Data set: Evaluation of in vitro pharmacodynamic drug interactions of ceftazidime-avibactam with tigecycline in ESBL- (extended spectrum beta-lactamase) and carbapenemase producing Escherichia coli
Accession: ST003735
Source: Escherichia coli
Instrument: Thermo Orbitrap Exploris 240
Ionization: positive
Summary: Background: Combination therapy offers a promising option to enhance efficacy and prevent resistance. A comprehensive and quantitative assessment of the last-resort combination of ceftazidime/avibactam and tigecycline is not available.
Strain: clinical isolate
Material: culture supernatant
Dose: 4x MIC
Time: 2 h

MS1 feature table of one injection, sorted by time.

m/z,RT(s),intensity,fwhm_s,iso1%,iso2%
539.3180,170,1.2e6,20,-,-
594.3854,170,8.0e5,11,40,-
687.4096,170,6.1e5,13,-,-
166.0861,171,6.0e6,34,-,-
749.4069,171,1.1e6,10,54,-
156.1130,171,9.9e5,8,-,-
76.0392,171,9.9e5,54,-,-
251.2053,171,6.0e5,26,-,-
124.0392,172,1.5e6,17,-,-
306.1082,173,2.2e6,6,32,-
288.0977,173,9.7e5,6,-,-
231.1635,174,1.4e6,19,-,-
472.2483,175,2.6e6,21,-,-
128.0705,175,1.0e6,32,-,-
272.1392,175,7.5e5,9,-,-
558.3278,176,2.1e6,18,-,-
701.4073,176,1.5e6,19,33,-
721.3872,176,1.5e6,16,31,-
699.3912,176,1.0e6,19,-,-
493.2269,176,6.4e5,24,-,-
741.4285,177,9.0e5,8,47,-
265.1465,177,6.9e5,5,-,-
677.4218,177,6.7e5,7,-,-
219.1127,177,6.2e5,13,-,-
240.1018,178,6.9e6,11,17,-
166.0861,178,5.3e6,22,-,-
644.3760,178,1.8e6,9,45,-
719.4330,178,6.7e5,14,-,-
408.2491,179,7.1e6,11,23,2
350.2073,179,5.5e6,13,19,-
378.2134,179,1.3e6,19,-,-
721.4488,179,9.7e5,10,40,-
289.1756,179,6.5e5,11,-,-
735.3913,180,1.0e6,11,43,-
521.1730,180,9.8e5,12,-,-
607.3805,180,9.4e5,21,-,-
206.1175,180,8.3e5,10,-,-
624.3967,180,7.6e5,12,46,-
658.3788,180,6.7e5,9,60,-
261.0902,181,4.5e6,15,13,6
120.0807,181,3.0e6,19,10,-
525.2703,181,2.4e6,18,-,-
85.0759,181,1.5e6,8,-,-
362.2108,181,1.2e6,10,-,-
209.1284,181,1.1e6,15,13,-
580.3704,181,9.7e5,15,43,-
513.2679,181,9.2e5,12,25,-
358.1429,181,6.8e5,20,-,-
656.3659,181,6.5e5,7,39,-
285.1344,182,4.0e6,18,19,-
445.3019,182,2.3e6,13,23,-
622.3804,182,2.2e6,10,35,-
245.1283,182,1.2e6,14,-,-
416.2153,182,8.9e5,8,-,-
235.1440,183,7.6e5,13,-,-
635.4120,183,7.0e5,8,37,-
266.1513,183,6.5e5,10,-,-
526.2738,184,8.1e5,12,-,-
229.1473,185,1.5e6,18,-,-
364.2229,185,6.1e5,7,-,-
189.1022,186,7.1e5,11,-,-
229.1643,186,6.2e5,29,-,-
287.1711,188,3.8e6,11,15,-
342.2134,188,1.9e6,13,21,-
396.1950,188,1.6e6,12,25,-
229.1604,188,1.4e6,40,-,-
556.3334,188,1.1e6,17,30,-
227.1252,188,7.9e5,11,-,-
453.2163,189,6.2e5,10,-,-
118.0861,189,3.1e6,20,-,-
229.1477,191,1.3e6,25,-,-
104.0527,191,1.3e6,10,-,-
429.2818,191,1.2e6,15,18,-
231.1340,191,6.0e5,15,-,-
314.2073,193,7.4e6,19,17,-
231.1586,193,1.2e6,32,15,-
90.0549,194,3.1e6,102,-,-
415.2549,194,1.8e6,99,24,-
229.1486,194,1.5e6,10,-,-
165.1021,194,6.1e5,14,-,-
231.1622,195,2.0e6,24,-,-
487.3123,195,1.1e6,20,-,-
104.0528,196,1.2e6,7,-,-
227.1753,196,7.7e5,18,-,-
273.1443,196,5.9e5,24,-,-
84.0807,197,2.4e6,20,-,-
286.1759,197,1.2e6,52,-,-
619.3443,198,1.0e6,13,38,-
313.1545,198,9.7e5,11,-,-
641.4225,198,8.6e5,32,34,-
557.3733,199,1.1e6,16,-,-
305.1492,200,1.8e6,15,19,-
185.1284,200,1.5e6,15,-,-
249.0903,200,1.2e6,14,-,-
231.1581,201,8.0e5,8,-,-
186.0872,201,4.9e6,7,8,-
556.3699,201,3.2e6,17,-,-
120.0806,201,1.5e6,10,-,-
266.0439,201,1.2e6,7,-,-
330.2022,201,6.6e5,10,-,-
655.4383,201,6.5e5,12,-,-
346.2334,202,2.1e6,23,-,-
724.3534,202,8.8e5,8,38,-
584.3219,203,7.7e5,19,39,-
87.0997,203,7.3e5,8,-,-
228.4166,203,6.4e5,11,-,-
545.3737,205,3.1e6,28,-,-
213.1597,205,3.0e6,39,-,-
726.3693,205,1.4e6,9,45,-
445.3018,205,1.2e6,14,-,-
417.2165,205,1.1e6,19,27,-
413.2756,206,3.3e6,23,-,-
643.4381,206,3.1e6,16,31,10
297.1265,207,6.4e6,16,17,6
104.0921,207,6.1e5,17,-,-
578.3547,208,1.7e6,32,-,-
104.1046,208,1.4e6,15,-,-
316.2099,208,7.2e5,13,-,-
552.3501,209,7.5e5,15,-,-
534.4219,210,1.3e6,8,23,-
619.4746,210,9.6e5,9,-,-
653.4201,210,9.6e5,16,-,-
414.2792,210,7.3e5,19,-,-
435.3540,210,7.0e5,7,-,-
207.2066,211,8.6e5,8,-,-
631.4381,212,6.7e6,16,33,-
118.0861,212,3.3e6,22,-,-
238.1376,212,1.9e6,28,-,-
259.1652,212,1.2e6,19,-,-
317.2199,212,1.0e6,15,-,-
364.1865,212,9.1e5,8,-,-
298.2122,212,7.4e5,10,-,-
104.1212,212,6.6e5,17,-,-
171.1491,213,4.1e6,17,12,-
437.3695,213,4.0e6,10,21,-
302.2073,213,2.8e6,20,-,-
231.2170,213,1.7e6,12,-,-
104.1093,213,1.5e6,6,-,-
105.1039,213,8.1e5,17,-,-
104.1103,213,7.1e5,6,-,-
245.1282,214,1.1e6,14,-,-
617.4224,214,6.6e5,12,-,-
633.4438,214,6.4e5,13,-,-
550.3343,215,4.0e6,19,34,-
532.3701,215,1.4e6,19,-,-
229.0975,215,1.1e6,10,-,-
542.3908,215,1.0e6,10,-,-
281.0987,215,8.7e5,12,-,-
399.2601,216,4.7e6,22,27,-
651.4068,216,2.5e6,12,40,-
121.0647,216,1.7e6,9,-,-
557.4018,216,1.5e6,21,-,-
236.1159,216,1.3e6,32,-,-
219.1491,216,1.3e6,12,-,-
497.2425,216,1.2e6,16,-,-
530.3543,216,9.1e5,13,-,-
231.2633,216,7.7e5,12,-,-
186.1681,216,6.2e5,17,-,-
565.3419,216,6.2e5,18,-,-
459.2600,217,3.3e6,48,-,-
570.3029,217,9.8e5,11,-,-
138.0912,217,6.1e5,13,-,-
338.2046,218,2.4e6,19,-,-
270.1822,218,1.8e6,8,-,-
482.2971,218,1.6e6,19,-,-
229.1483,218,1.0e6,11,-,-
156.0766,218,8.0e5,14,-,-
72.0794,219,4.1e6,19,-,-
566.3544,219,3.8e6,14,40,-
247.1438,219,2.3e6,14,-,-
564.3387,219,1.7e6,18,-,-
354.1789,219,1.7e6,16,-,-
461.3333,219,1.3e6,19,31,-
585.4076,220,1.4e6,9,22,-
358.1736,220,9.4e5,12,-,-
74.0599,220,8.2e5,61,-,-
598.3231,220,6.1e5,9,-,-
271.1895,221,3.6e6,13,-,-
231.1813,221,2.9e6,11,-,-
270.2046,221,7.8e5,6,-,-
231.1787,222,7.4e6,6,-,-
233.1743,222,4.2e6,25,17,-
73.0840,222,9.0e5,9,-,-
120.0807,223,1.6e6,18,-,-
87.0997,223,1.2e6,14,-,-
460.2634,223,9.4e5,47,-,-
231.1776,224,7.5e6,19,-,-
232.1673,224,7.3e6,26,-,-
112.0868,224,4.2e6,9,-,-
629.4224,224,1.1e6,16,-,-
253.1523,224,7.2e5,11,-,-
231.1601,225,3.9e6,18,-,-
231.1868,225,1.1e6,17,-,-
769.5395,225,6.0e5,5,-,-
491.2862,226,7.1e6,19,29,5
185.1647,226,4.2e6,33,-,-
200.1281,226,1.5e6,15,-,-
333.3342,226,1.2e6,49,-,-
562.3810,226,1.0e6,13,-,-
231.1924,226,7.4e5,7,-,-
